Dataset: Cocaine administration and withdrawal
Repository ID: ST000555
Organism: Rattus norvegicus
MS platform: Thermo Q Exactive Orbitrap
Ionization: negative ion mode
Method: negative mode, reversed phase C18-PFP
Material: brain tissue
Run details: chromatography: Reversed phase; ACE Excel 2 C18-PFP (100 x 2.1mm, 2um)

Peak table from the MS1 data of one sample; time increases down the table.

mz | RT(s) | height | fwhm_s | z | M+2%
831.4 | 146 | 8.6e3 | 4 | 1 | -
275.1 | 147 | 3.0e4 | 2 | 1 | -
890.6 | 147 | 1.7e4 | 3 | 1 | 23
797.0 | 147 | 7.7e3 | 3 | - | -
902.6 | 147 | 7.3e3 | 4 | 1 | -
227.1 | 147 | 1.1e4 | 3 | - | -
549.2 | 147 | 7.8e3 | 2 | - | -
578.2 | 147 | 7.4e3 | 2 | - | -
468.1 | 147 | 7.3e3 | 2 | - | -
928.3 | 147 | 5.5e3 | 6 | 1 | -
273.1 | 148 | 1.0e4 | 2 | 1 | -
997.6 | 148 | 9.7e3 | 3 | - | -
869.2 | 148 | 6.5e3 | 3 | - | -
417.3 | 148 | 9.8e3 | 3 | 1 | 21
446.2 | 148 | 8.4e3 | 2 | - | -
351.2 | 148 | 6.6e3 | 3 | - | -
914.8 | 149 | 9.4e3 | 4 | 1 | -
835.1 | 149 | 8.1e3 | 4 | - | -
895.2 | 149 | 7.5e3 | 4 | - | -
279.1 | 149 | 7.1e3 | 3 | - | -
380.1 | 150 | 1.9e4 | 2 | 1 | 9
862.3 | 150 | 8.1e3 | 3 | - | -
782.2 | 150 | 6.6e3 | 3 | 1 | -
884.7 | 150 | 3.8e4 | 3 | 1 | -
202.1 | 150 | 2.7e4 | 4 | 1 | -
245.1 | 150 | 1.6e4 | 2 | - | -
839.2 | 150 | 9.6e3 | 2 | - | -
450.3 | 150 | 8.7e3 | 2 | 1 | -
895.5 | 150 | 7.7e3 | 4 | - | -
126.1 | 151 | 1.5e4 | 2 | - | -
926.6 | 151 | 1.3e4 | 4 | - | -
913.1 | 151 | 8.5e3 | 5 | - | -
953.9 | 151 | 6.2e3 | 3 | - | -
834.5 | 151 | 2.2e4 | 2 | - | -
844.8 | 151 | 1.6e4 | 2 | - | -
833.5 | 151 | 1.2e4 | 4 | - | -
912.3 | 151 | 7.5e3 | 5 | - | -
864.1 | 151 | 7.2e3 | 3 | 1 | -
284.2 | 151 | 6.5e3 | 2 | - | -
370.2 | 151 | 5.9e3 | 3 | - | -
871.5 | 151 | 5.5e3 | 3 | - | -
221.1 | 152 | 2.1e4 | 2 | 1 | 11
975.3 | 152 | 1.0e4 | 3 | - | -
548.3 | 152 | 7.4e3 | 3 | - | -
954.8 | 152 | 7.2e3 | 4 | 1 | -
144.0 | 152 | 3.3e4 | 2 | 1 | -
214.1 | 152 | 9.8e3 | 2 | - | -
549.2 | 152 | 7.4e3 | 2 | 1 | -
977.9 | 153 | 1.3e4 | 4 | 1 | -
877.1 | 153 | 1.2e4 | 2 | - | -
578.2 | 153 | 8.3e3 | 3 | 1 | -
926.2 | 153 | 1.2e4 | 2 | 1 | -
915.7 | 154 | 2.6e4 | 2 | - | -
989.6 | 154 | 2.0e4 | 2 | 1 | -
751.1 | 154 | 1.9e4 | 3 | 1 | -
576.2 | 154 | 1.9e4 | 4 | 1 | -
389.2 | 154 | 9.0e3 | 2 | - | -
758.1 | 154 | 8.6e3 | 5 | - | -
215.1 | 154 | 1.4e4 | 2 | - | -
115.0 | 154 | 1.1e4 | 3 | - | -
302.1 | 154 | 7.6e3 | 2 | - | -
729.3 | 154 | 7.3e3 | 4 | 1 | -
265.1 | 155 | 1.3e4 | 2 | - | -
485.4 | 155 | 7.0e3 | 2 | - | -
281.2 | 155 | 6.9e3 | 2 | - | -
259.1 | 155 | 5.9e3 | 2 | - | -
728.9 | 155 | 7.1e3 | 2 | 1 | -
427.2 | 155 | 6.2e3 | 5 | - | -
800.9 | 155 | 5.8e3 | 3 | - | -
436.2 | 156 | 2.0e4 | 4 | 1 | -
829.0 | 156 | 1.9e4 | 3 | 1 | 28
851.1 | 156 | 1.3e4 | 3 | 1 | -
512.1 | 156 | 8.2e3 | 4 | 1 | -
226.2 | 156 | 8.1e3 | 23 | - | -
453.3 | 156 | 5.6e3 | 6 | - | -
839.6 | 156 | 1.7e4 | 2 | - | -
271.1 | 156 | 1.4e4 | 2 | 1 | -
454.0 | 156 | 1.1e4 | 3 | 1 | 29
873.1 | 156 | 7.2e3 | 4 | - | -
771.0 | 156 | 6.5e3 | 5 | - | -
770.7 | 157 | 6.6e3 | 3 | 1 | -
572.1 | 157 | 7.5e3 | 3 | - | -
378.1 | 157 | 6.7e3 | 7 | - | -
500.4 | 157 | 6.6e3 | 8 | - | -
771.9 | 157 | 5.7e3 | 3 | 1 | -
750.8 | 158 | 2.0e4 | 3 | - | -
751.6 | 158 | 1.9e4 | 3 | 1 | 22
288.2 | 158 | 1.1e4 | 3 | - | -
869.7 | 158 | 1.0e4 | 3 | 1 | -
868.9 | 158 | 9.4e3 | 2 | 1 | -
837.1 | 158 | 7.4e3 | 2 | - | -
766.8 | 158 | 6.6e3 | 2 | - | -
826.1 | 158 | 6.2e3 | 4 | - | -
424.1 | 158 | 2.2e4 | 4 | 1 | -
194.1 | 158 | 1.3e4 | 2 | - | -
804.0 | 158 | 8.6e3 | 4 | 1 | -
411.2 | 158 | 8.6e3 | 2 | 1 | -
275.1 | 158 | 7.7e3 | 2 | 1 | -
800.1 | 158 | 6.0e3 | 2 | - | -
754.8 | 158 | 1.9e4 | 2 | - | -
755.6 | 158 | 1.7e4 | 3 | - | -
610.1 | 158 | 1.1e4 | 2 | 1 | -
813.4 | 158 | 6.0e3 | 3 | 1 | -
916.1 | 159 | 1.9e4 | 2 | - | -
973.3 | 159 | 1.3e4 | 3 | 1 | -
788.3 | 159 | 7.1e3 | 3 | - | -
627.9 | 159 | 6.0e3 | 3 | - | -
892.5 | 159 | 6.0e3 | 5 | 1 | -
898.3 | 159 | 2.5e4 | 2 | 1 | -
793.1 | 159 | 1.9e4 | 2 | 1 | 15
788.6 | 159 | 1.7e4 | 3 | 1 | -
908.7 | 159 | 1.1e4 | 4 | 1 | -
943.7 | 159 | 8.5e3 | 9 | - | -
938.1 | 159 | 6.9e3 | 2 | - | -
935.2 | 159 | 6.1e3 | 3 | 1 | -
897.7 | 160 | 3.6e4 | 2 | - | -
944.1 | 160 | 1.6e4 | 3 | 1 | 29
909.1 | 160 | 1.0e4 | 5 | 1 | -
919.5 | 160 | 7.9e3 | 3 | - | -
905.7 | 160 | 6.3e3 | 2 | - | -
996.0 | 160 | 6.0e3 | 3 | - | -
799.5 | 160 | 5.6e3 | 2 | - | -
342.2 | 160 | 5.5e3 | 3 | - | -
570.6 | 161 | 1.2e4 | 2 | - | -
933.6 | 161 | 9.6e3 | 2 | - | -
562.2 | 161 | 2.3e4 | 2 | 1 | -
236.1 | 161 | 2.0e4 | 2 | 1 | -
933.2 | 161 | 1.9e4 | 3 | 1 | -
271.2 | 161 | 9.8e3 | 2 | - | -
897.1 | 161 | 5.9e3 | 2 | - | -
760.8 | 161 | 5.7e3 | 3 | - | -
875.2 | 162 | 2.1e4 | 2 | - | -
762.4 | 162 | 2.0e4 | 2 | - | -
917.0 | 162 | 1.5e4 | 4 | - | -
373.2 | 162 | 5.7e3 | 2 | - | -
916.6 | 162 | 1.6e4 | 4 | 1 | -
571.4 | 162 | 1.4e4 | 2 | - | -
763.1 | 162 | 1.2e4 | 3 | 1 | -
951.2 | 162 | 1.1e4 | 4 | 1 | -
471.3 | 162 | 1.1e4 | 2 | 1 | -
522.2 | 162 | 8.7e3 | 2 | - | -
859.5 | 162 | 6.3e3 | 2 | - | -
869.3 | 162 | 5.8e3 | 5 | - | -
748.5 | 162 | 5.5e3 | 5 | - | -
861.1 | 163 | 8.0e3 | 4 | - | -
417.3 | 163 | 6.8e3 | 7 | - | -
837.2 | 163 | 1.8e4 | 3 | 1 | -
207.0 | 163 | 1.2e4 | 4 | - | -
839.2 | 163 | 9.4e3 | 3 | 1 | -
355.2 | 163 | 7.7e3 | 2 | - | -
383.2 | 163 | 6.9e3 | 5 | - | -
587.9 | 164 | 2.9e4 | 2 | 1 | -
829.1 | 164 | 1.0e4 | 3 | 1 | -
439.6 | 164 | 7.5e3 | 5 | - | -
304.1 | 164 | 7.2e3 | 2 | - | -
653.1 | 164 | 6.8e3 | 6 | - | -
871.8 | 164 | 5.8e3 | 3 | 1 | -
997.3 | 164 | 7.2e3 | 3 | - | -
286.2 | 164 | 6.0e3 | 3 | - | -
326.2 | 164 | 5.7e3 | 2 | - | -
242.2 | 165 | 2.5e4 | 2 | 1 | -
904.1 | 165 | 1.5e4 | 2 | - | -
378.2 | 165 | 1.5e4 | 2 | - | -
467.2 | 165 | 8.1e3 | 3 | - | -
380.2 | 165 | 8.0e3 | 2 | - | -
793.2 | 165 | 7.9e3 | 2 | - | -
230.2 | 165 | 1.5e4 | 2 | - | -
845.3 | 165 | 1.2e4 | 3 | 1 | -
631.3 | 165 | 9.4e3 | 3 | - | -
520.2 | 165 | 8.9e3 | 4 | - | -
229.2 | 165 | 8.4e3 | 2 | - | -
822.6 | 165 | 7.7e3 | 5 | - | -
920.8 | 165 | 6.5e3 | 4 | - | -
800.3 | 166 | 2.4e4 | 2 | - | -
497.9 | 166 | 1.2e4 | 4 | - | -
200.0 | 166 | 8.4e3 | 2 | - | -
359.2 | 166 | 7.4e3 | 2 | - | -
192.1 | 166 | 7.2e3 | 4 | - | -
941.0 | 166 | 6.6e3 | 4 | - | -
462.2 | 166 | 6.8e3 | 4 | - | -
444.1 | 167 | 1.4e4 | 5 | - | -
425.3 | 167 | 9.7e3 | 2 | - | -
933.3 | 167 | 6.9e3 | 6 | - | -
803.3 | 167 | 9.8e3 | 1 | - | -
968.9 | 167 | 9.0e3 | 2 | - | -
305.1 | 167 | 8.4e3 | 3 | - | -
377.2 | 167 | 7.6e3 | 2 | - | -
861.4 | 167 | 7.6e3 | 3 | - | -
862.3 | 168 | 7.9e3 | 7 | - | -
370.2 | 168 | 7.4e3 | 2 | - | -
410.2 | 168 | 3.5e4 | 2 | 1 | 10
736.3 | 168 | 1.0e4 | 4 | 1 | -
413.4 | 168 | 7.1e3 | 3 | - | -
265.2 | 169 | 1.0e4 | 2 | - | -
869.2 | 169 | 1.7e4 | 2 | 1 | 30
379.1 | 169 | 1.2e4 | 2 | - | -
263.2 | 169 | 8.5e3 | 2 | - | -
121.0 | 169 | 7.3e3 | 6 | - | -
997.3 | 170 | 3.6e4 | 3 | 1 | -
996.6 | 170 | 2.4e4 | 2 | 1 | 13
